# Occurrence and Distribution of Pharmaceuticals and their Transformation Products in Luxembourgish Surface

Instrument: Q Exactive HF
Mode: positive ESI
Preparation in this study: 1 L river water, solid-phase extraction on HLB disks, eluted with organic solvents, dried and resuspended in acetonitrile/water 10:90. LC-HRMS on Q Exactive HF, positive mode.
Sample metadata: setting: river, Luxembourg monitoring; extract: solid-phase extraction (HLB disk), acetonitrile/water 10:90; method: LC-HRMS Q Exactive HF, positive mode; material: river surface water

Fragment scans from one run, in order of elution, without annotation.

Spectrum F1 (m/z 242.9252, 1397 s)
| m/z | rel. int. |
|---|---|
| 106.951 | 100 |
| 139.100 | 28 |
| 184.920 | 37 |
| 202.178 | 29 |

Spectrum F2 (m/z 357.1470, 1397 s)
| m/z | rel. int. |
|---|---|
| 93.006 | 1 |
| 153.805 | 1 |
| 176.103 | 1 |
| 292.178 | 1 |
| 315.178 | 1 |
| 357.148 | 100 |

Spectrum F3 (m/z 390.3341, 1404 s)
| m/z | rel. int. |
|---|---|
| 210.872 | 3 |
| 230.271 | 2 |
| 358.150 | 6 |
| 360.324 | 100 |
| 390.333 | 3 |

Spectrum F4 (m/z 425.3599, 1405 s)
| m/z | rel. int. |
|---|---|
| 207.063 | 1 |
| 281.136 | 4 |
| 309.130 | 1 |
| 322.311 | 1 |
| 327.142 | 1 |
| 357.147 | 22 |
| 365.194 | 12 |
| 369.152 | 1 |
| 425.361 | 100 |

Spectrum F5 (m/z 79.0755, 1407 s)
| m/z | rel. int. |
|---|---|
| 61.011 | 33 |
| 62.019 | 8 |
| 62.990 | 3 |
| 63.998 | 100 |

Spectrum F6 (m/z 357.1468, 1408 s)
| m/z | rel. int. |
|---|---|
| 86.953 | 1 |
| 89.060 | 1 |
| 92.036 | 1 |
| 149.882 | 1 |
| 176.057 | 1 |
| 260.794 | 1 |
| 305.255 | 1 |
| 315.178 | 2 |
| 357.147 | 100 |

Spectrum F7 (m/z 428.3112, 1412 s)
| m/z | rel. int. |
|---|---|
| 51.942 | 12 |
| 89.060 | 56 |
| 90.977 | 54 |
| 101.096 | 21 |
| 165.930 | 15 |
| 170.935 | 14 |
| 204.172 | 12 |
| 206.997 | 14 |
| 332.252 | 17 |
| 412.244 | 16 |
| 428.307 | 100 |

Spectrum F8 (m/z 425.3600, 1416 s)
| m/z | rel. int. |
|---|---|
| 207.063 | 1 |
| 281.136 | 4 |
| 309.131 | 1 |
| 322.311 | 1 |
| 327.143 | 1 |
| 357.147 | 18 |
| 365.194 | 13 |
| 425.361 | 100 |

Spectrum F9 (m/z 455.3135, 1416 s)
| m/z | rel. int. |
|---|---|
| 57.070 | 33 |
| 71.086 | 35 |
| 83.085 | 41 |
| 84.949 | 35 |
| 89.060 | 100 |
| 90.970 | 34 |
| 105.937 | 35 |
| 159.142 | 32 |
| 270.282 | 33 |
| 308.951 | 29 |
| 315.155 | 62 |
| 323.653 | 31 |
| 329.171 | 62 |
| 336.021 | 31 |
| 385.473 | 40 |

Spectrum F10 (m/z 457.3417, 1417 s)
| m/z | rel. int. |
|---|---|
| 120.966 | 100 |
| 233.092 | 71 |
| 251.102 | 2 |
| 345.217 | 29 |

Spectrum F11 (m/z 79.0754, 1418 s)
| m/z | rel. int. |
|---|---|
| 61.011 | 32 |
| 62.019 | 8 |
| 62.990 | 4 |
| 63.998 | 100 |

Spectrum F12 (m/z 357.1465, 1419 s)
| m/z | rel. int. |
|---|---|
| 95.031 | 1 |
| 260.971 | 1 |
| 266.315 | 1 |
| 338.896 | 1 |
| 339.150 | 1 |
| 343.692 | 1 |
| 357.148 | 100 |

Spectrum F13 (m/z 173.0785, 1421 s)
| m/z | rel. int. |
|---|---|
| 116.966 | 6 |
| 130.982 | 9 |
| 144.998 | 10 |
| 156.998 | 7 |
| 159.013 | 100 |
| 173.079 | 64 |

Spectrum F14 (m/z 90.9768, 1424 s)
| m/z | rel. int. |
|---|---|
| 54.788 | 29 |
| 55.049 | 31 |
| 65.039 | 100 |
| 82.407 | 31 |

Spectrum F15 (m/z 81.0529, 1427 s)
| m/z | rel. int. |
|---|---|
| 54.042 | 1 |
| 63.007 | 4 |
| 64.015 | 1 |
| 65.994 | 11 |
| 79.054 | 1 |
| 81.053 | 100 |

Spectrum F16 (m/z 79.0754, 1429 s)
| m/z | rel. int. |
|---|---|
| 61.011 | 34 |
| 62.019 | 8 |
| 62.990 | 4 |
| 63.998 | 100 |

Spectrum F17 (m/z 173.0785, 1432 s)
| m/z | rel. int. |
|---|---|
| 116.966 | 7 |
| 130.982 | 10 |
| 141.002 | 2 |
| 144.998 | 11 |
| 156.998 | 6 |
| 159.013 | 100 |
| 173.079 | 74 |

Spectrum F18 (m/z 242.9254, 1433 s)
| m/z | rel. int. |
|---|---|
| 63.072 | 25 |
| 80.869 | 22 |
| 90.977 | 21 |
| 106.951 | 100 |
| 178.176 | 20 |
| 197.168 | 28 |
| 197.784 | 20 |
| 208.182 | 83 |
| 228.941 | 21 |
| 231.977 | 21 |

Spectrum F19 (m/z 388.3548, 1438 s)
| m/z | rel. int. |
|---|---|
| 74.973 | 4 |
| 164.847 | 4 |
| 208.109 | 10 |
| 208.120 | 9 |
| 351.685 | 5 |
| 388.356 | 100 |

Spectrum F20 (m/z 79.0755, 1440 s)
| m/z | rel. int. |
|---|---|
| 61.011 | 34 |
| 62.019 | 9 |
| 62.990 | 4 |
| 63.998 | 100 |

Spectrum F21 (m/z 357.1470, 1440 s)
| m/z | rel. int. |
|---|---|
| 56.995 | 1 |
| 89.903 | 1 |
| 91.058 | 1 |
| 142.939 | 2 |
| 253.285 | 2 |
| 315.177 | 2 |
| 357.148 | 100 |

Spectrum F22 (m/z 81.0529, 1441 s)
| m/z | rel. int. |
|---|---|
| 54.042 | 1 |
| 63.007 | 4 |
| 64.015 | 1 |
| 65.994 | 11 |
| 79.054 | 1 |
| 81.053 | 100 |

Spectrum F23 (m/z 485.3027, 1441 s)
| m/z | rel. int. |
|---|---|
| 57.070 | 50 |
| 59.049 | 39 |
| 68.065 | 36 |
| 71.064 | 33 |
| 84.007 | 40 |
| 89.060 | 100 |
| 140.825 | 39 |
| 212.893 | 37 |
| 246.009 | 37 |
| 286.822 | 40 |
| 322.765 | 36 |

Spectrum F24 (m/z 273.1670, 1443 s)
| m/z | rel. int. |
|---|---|
| 90.977 | 11 |
| 273.168 | 100 |

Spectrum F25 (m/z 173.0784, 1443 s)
| m/z | rel. int. |
|---|---|
| 116.966 | 5 |
| 130.982 | 9 |
| 144.998 | 11 |
| 156.998 | 7 |
| 159.013 | 100 |
| 173.079 | 63 |

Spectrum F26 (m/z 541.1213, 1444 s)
| m/z | rel. int. |
|---|---|
| 57.070 | 1 |
| 59.049 | 1 |
| 71.086 | 1 |
| 89.060 | 2 |
| 200.953 | 2 |
| 208.192 | 1 |
| 526.098 | 1 |
| 541.122 | 100 |

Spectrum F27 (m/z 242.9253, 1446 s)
| m/z | rel. int. |
|---|---|
| 83.035 | 17 |
| 83.104 | 26 |
| 106.951 | 100 |
| 185.218 | 19 |
| 200.099 | 20 |

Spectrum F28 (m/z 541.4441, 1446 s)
| m/z | rel. int. |
|---|---|
| 57.070 | 1 |
| 59.049 | 1 |
| 89.060 | 1 |
| 541.445 | 100 |

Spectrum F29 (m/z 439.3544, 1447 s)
| m/z | rel. int. |
|---|---|
| 57.070 | 3 |
| 61.990 | 3 |
| 65.062 | 3 |
| 69.070 | 3 |
| 71.086 | 4 |
| 89.060 | 4 |
| 95.086 | 5 |
| 151.836 | 3 |
| 207.928 | 6 |
| 207.939 | 6 |
| 260.914 | 5 |
| 288.002 | 3 |
| 371.163 | 100 |
| 397.337 | 3 |
| 407.328 | 30 |
| 416.727 | 3 |

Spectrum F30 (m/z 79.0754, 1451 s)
| m/z | rel. int. |
|---|---|
| 61.011 | 33 |
| 62.019 | 8 |
| 62.990 | 3 |
| 63.998 | 100 |
